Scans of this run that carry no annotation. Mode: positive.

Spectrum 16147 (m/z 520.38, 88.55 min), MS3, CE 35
strong (>30%): 502.508
medium (5-30%): 184.023

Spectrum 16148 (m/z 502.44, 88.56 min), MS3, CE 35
strong (>30%): 443.279

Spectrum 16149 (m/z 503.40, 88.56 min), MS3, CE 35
strong (>30%): 444.350
medium (5-30%): 443.408

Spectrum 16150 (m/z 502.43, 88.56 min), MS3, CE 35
strong (>30%): 443.300
medium (5-30%): 444.360

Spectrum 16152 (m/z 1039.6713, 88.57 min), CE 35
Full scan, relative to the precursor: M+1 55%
strong (>30%): 520.435 502.460
medium (5-30%): 623.280 534.458

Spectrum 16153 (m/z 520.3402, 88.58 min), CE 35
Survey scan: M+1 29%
strong (>30%): 502.452
medium (5-30%): 503.428 184.079

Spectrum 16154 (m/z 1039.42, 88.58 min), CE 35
strong (>30%): 520.358 502.376
medium (5-30%): 623.290 534.508

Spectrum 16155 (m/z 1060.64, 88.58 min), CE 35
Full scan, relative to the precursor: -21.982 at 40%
strong (>30%): 977.720 800.162 540.630 535.390
medium (5-30%): 1042.230 976.227 503.748 372.743 367.279

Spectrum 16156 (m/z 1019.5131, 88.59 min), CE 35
strong (>30%): 1001.690

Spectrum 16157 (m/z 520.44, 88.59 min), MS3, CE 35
strong (>30%): 502.395
medium (5-30%): 184.056

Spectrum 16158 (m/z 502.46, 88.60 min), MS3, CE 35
strong (>30%): 443.258
weak (<5%): 443.902

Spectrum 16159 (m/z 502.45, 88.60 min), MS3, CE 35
strong (>30%): 443.314
medium (5-30%): 444.387

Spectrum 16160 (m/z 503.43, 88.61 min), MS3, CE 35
strong (>30%): 444.417
medium (5-30%): 443.404
weak (<5%): 163.033

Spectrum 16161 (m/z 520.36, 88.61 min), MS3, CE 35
strong (>30%): 502.444
medium (5-30%): 183.990

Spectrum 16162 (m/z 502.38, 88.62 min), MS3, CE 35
strong (>30%): 443.361
medium (5-30%): 180.958
weak (<5%): 319.264 165.961

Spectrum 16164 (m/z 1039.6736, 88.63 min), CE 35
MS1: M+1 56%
strong (>30%): 520.368 502.474
medium (5-30%): 623.253 534.498

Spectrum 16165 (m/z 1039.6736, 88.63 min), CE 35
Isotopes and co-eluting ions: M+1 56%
strong (>30%): 520.355 502.414
medium (5-30%): 623.268 534.370 521.440 503.467
weak (<5%): 624.296

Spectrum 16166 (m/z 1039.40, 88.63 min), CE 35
strong (>30%): 520.351 502.395
medium (5-30%): 623.343 534.430

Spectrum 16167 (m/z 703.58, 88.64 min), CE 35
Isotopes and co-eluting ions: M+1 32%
strong (>30%): 685.481
medium (5-30%): 520.544 339.341
weak (<5%): 622.355

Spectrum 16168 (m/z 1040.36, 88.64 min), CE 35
strong (>30%): 520.368 502.479
medium (5-30%): 623.207 534.464

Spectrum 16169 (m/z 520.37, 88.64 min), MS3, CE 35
strong (>30%): 502.508
medium (5-30%): 183.942

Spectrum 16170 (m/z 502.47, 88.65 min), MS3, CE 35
strong (>30%): 443.341

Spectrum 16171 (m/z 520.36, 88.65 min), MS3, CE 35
strong (>30%): 502.380
medium (5-30%): 184.009

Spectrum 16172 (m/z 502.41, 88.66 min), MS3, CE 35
strong (>30%): 443.296
medium (5-30%): 444.253 319.459 264.200
weak (<5%): 328.274 307.560 181.914 155.117

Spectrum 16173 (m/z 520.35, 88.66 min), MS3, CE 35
strong (>30%): 502.476
medium (5-30%): 184.053

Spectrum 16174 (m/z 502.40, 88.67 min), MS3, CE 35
strong (>30%): 443.355
medium (5-30%): 177.495
weak (<5%): 430.374 319.262 307.650 163.103

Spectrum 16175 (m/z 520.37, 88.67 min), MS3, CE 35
strong (>30%): 502.415
medium (5-30%): 184.060

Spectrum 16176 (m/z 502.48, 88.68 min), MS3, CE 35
strong (>30%): 443.362
weak (<5%): 241.295

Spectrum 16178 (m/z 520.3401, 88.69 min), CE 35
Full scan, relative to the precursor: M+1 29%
strong (>30%): 502.514
medium (5-30%): 184.056

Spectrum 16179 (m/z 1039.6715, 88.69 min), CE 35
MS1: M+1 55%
strong (>30%): 520.364
medium (5-30%): 623.280 534.379 521.325 503.488 502.414

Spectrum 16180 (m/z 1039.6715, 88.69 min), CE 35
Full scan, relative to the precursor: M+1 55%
strong (>30%): 522.440 521.361 520.375
medium (5-30%): 624.299 623.257 535.449 534.448 504.403 503.359 502.415
weak (<5%): 625.470

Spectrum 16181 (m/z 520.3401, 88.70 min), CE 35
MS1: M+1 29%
strong (>30%): 503.395
medium (5-30%): 504.513 184.021
weak (<5%): 185.051

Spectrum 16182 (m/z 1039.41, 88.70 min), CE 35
strong (>30%): 520.394 502.391
medium (5-30%): 623.386 534.496

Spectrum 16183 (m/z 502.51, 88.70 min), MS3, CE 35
strong (>30%): 443.228

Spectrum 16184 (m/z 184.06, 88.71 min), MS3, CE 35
strong (>30%): 124.697 86.030
medium (5-30%): 70.845 59.997
weak (<5%): 166.190

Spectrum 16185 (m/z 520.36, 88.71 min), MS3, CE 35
strong (>30%): 502.487 183.996

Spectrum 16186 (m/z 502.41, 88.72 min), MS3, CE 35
strong (>30%): 443.321
medium (5-30%): 444.510 307.430
weak (<5%): 261.563 180.716

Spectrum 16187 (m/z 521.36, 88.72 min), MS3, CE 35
strong (>30%): 503.446
medium (5-30%): 502.638 185.133 184.088

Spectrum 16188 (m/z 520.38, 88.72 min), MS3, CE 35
strong (>30%): 502.457
medium (5-30%): 183.946

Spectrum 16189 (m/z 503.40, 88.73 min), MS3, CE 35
strong (>30%): 444.266
medium (5-30%): 443.273
weak (<5%): 445.221

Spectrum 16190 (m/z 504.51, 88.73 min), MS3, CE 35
strong (>30%): 445.351
medium (5-30%): 444.214

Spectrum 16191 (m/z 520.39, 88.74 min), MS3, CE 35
strong (>30%): 502.436
medium (5-30%): 183.983

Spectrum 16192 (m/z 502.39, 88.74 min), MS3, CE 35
strong (>30%): 443.228
weak (<5%): 307.272

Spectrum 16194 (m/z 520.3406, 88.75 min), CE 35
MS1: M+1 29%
strong (>30%): 502.487
medium (5-30%): 184.062

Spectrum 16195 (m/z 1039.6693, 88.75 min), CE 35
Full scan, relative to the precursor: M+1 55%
strong (>30%): 520.358 502.380
medium (5-30%): 623.237 534.441 521.403 503.549

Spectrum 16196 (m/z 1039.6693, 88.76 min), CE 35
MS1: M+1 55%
strong (>30%): 521.338 520.344
medium (5-30%): 624.293 535.409 534.501 522.436 504.529 503.377 502.350
weak (<5%): 982.606 625.261 623.205

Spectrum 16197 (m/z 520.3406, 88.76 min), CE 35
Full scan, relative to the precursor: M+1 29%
strong (>30%): 504.419 503.391
medium (5-30%): 183.984
weak (<5%): 185.042

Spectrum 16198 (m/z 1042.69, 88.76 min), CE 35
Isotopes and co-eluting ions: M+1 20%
strong (>30%): 522.359 521.382 520.369
medium (5-30%): 625.414 624.328 536.444 535.679 523.475 504.419 503.388 502.380
weak (<5%): 982.571 623.200 534.467 505.450

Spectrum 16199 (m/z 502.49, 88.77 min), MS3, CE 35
strong (>30%): 443.380
weak (<5%): 307.376

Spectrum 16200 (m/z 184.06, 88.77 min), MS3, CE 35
strong (>30%): 124.980 85.959
medium (5-30%): 166.039

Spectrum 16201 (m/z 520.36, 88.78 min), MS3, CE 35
strong (>30%): 502.486
medium (5-30%): 184.084

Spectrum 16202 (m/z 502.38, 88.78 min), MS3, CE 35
strong (>30%): 443.328
medium (5-30%): 444.418
weak (<5%): 319.264 263.226 162.865

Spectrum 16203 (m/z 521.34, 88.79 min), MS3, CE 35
strong (>30%): 503.532
medium (5-30%): 502.656 183.947

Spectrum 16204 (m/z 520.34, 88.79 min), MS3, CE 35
strong (>30%): 502.466
medium (5-30%): 184.006

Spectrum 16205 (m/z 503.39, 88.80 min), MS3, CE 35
strong (>30%): 444.305
medium (5-30%): 445.436 443.314

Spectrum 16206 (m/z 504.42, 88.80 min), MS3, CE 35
strong (>30%): 445.389 444.191

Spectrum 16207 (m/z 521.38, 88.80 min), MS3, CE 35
strong (>30%): 503.519
medium (5-30%): 184.051

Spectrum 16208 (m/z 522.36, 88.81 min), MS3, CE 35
strong (>30%): 504.398
medium (5-30%): 184.174
weak (<5%): 185.083

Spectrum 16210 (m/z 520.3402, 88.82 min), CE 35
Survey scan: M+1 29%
strong (>30%): 502.405
medium (5-30%): 184.029

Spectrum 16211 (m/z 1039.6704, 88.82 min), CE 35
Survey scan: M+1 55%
strong (>30%): 522.466 521.361 520.385 503.403 502.450
medium (5-30%): 624.252 623.296 535.478 534.395 504.399
weak (<5%): 982.824 981.499 625.272 536.486

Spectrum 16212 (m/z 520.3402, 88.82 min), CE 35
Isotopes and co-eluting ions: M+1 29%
strong (>30%): 504.493
medium (5-30%): 503.497 502.590 184.043
weak (<5%): 186.090 185.036

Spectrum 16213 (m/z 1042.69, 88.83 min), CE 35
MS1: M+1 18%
strong (>30%): 522.372 521.384 520.383 503.443
medium (5-30%): 625.284 624.242 536.364 535.470 523.445 505.449 504.438 502.366
weak (<5%): 623.295

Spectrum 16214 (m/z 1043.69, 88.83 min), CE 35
strong (>30%): 524.590 523.475 522.484 521.247
medium (5-30%): 983.415 626.211 625.359 624.027 538.644 520.404 506.302 505.343 504.397 503.532
weak (<5%): 984.297 627.364 535.442

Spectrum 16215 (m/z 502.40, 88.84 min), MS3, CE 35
strong (>30%): 443.256

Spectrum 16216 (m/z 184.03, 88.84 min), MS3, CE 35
strong (>30%): 124.961 85.943
medium (5-30%): 166.144 59.975
weak (<5%): 70.930

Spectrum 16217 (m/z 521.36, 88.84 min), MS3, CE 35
strong (>30%): 503.389
medium (5-30%): 184.099

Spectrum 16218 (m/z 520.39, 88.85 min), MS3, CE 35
strong (>30%): 502.443
medium (5-30%): 183.984

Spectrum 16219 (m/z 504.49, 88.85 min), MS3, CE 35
strong (>30%): 445.400
medium (5-30%): 444.348

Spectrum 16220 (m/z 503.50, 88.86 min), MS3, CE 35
strong (>30%): 444.316
medium (5-30%): 445.403 443.410
weak (<5%): 320.372 162.999

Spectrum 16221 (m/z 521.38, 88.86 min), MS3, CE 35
strong (>30%): 503.516
medium (5-30%): 502.832 184.080

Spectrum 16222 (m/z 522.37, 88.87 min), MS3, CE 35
strong (>30%): 504.461
medium (5-30%): 502.415 185.984 184.064
weak (<5%): 185.049

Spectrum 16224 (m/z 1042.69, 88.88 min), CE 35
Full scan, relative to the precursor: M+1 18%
strong (>30%): 522.376 521.409 520.530 504.452 503.449
medium (5-30%): 625.412 624.448 623.427 534.946 523.390 502.487
weak (<5%): 983.528 535.840 505.617

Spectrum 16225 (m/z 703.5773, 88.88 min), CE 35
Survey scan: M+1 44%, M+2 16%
strong (>30%): 685.586
medium (5-30%): 520.766 364.131
weak (<5%): 686.438 626.847 453.677 420.284 418.457

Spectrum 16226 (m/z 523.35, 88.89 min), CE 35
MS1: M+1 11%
strong (>30%): 505.435 504.696
medium (5-30%): 503.442 186.067 185.076 184.036

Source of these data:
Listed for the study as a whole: food metagenome, blank sample
MS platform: LTQ-FT (Thermo Fisher Scientific)
Run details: food: Bread; organism: food metagenome
Dataset: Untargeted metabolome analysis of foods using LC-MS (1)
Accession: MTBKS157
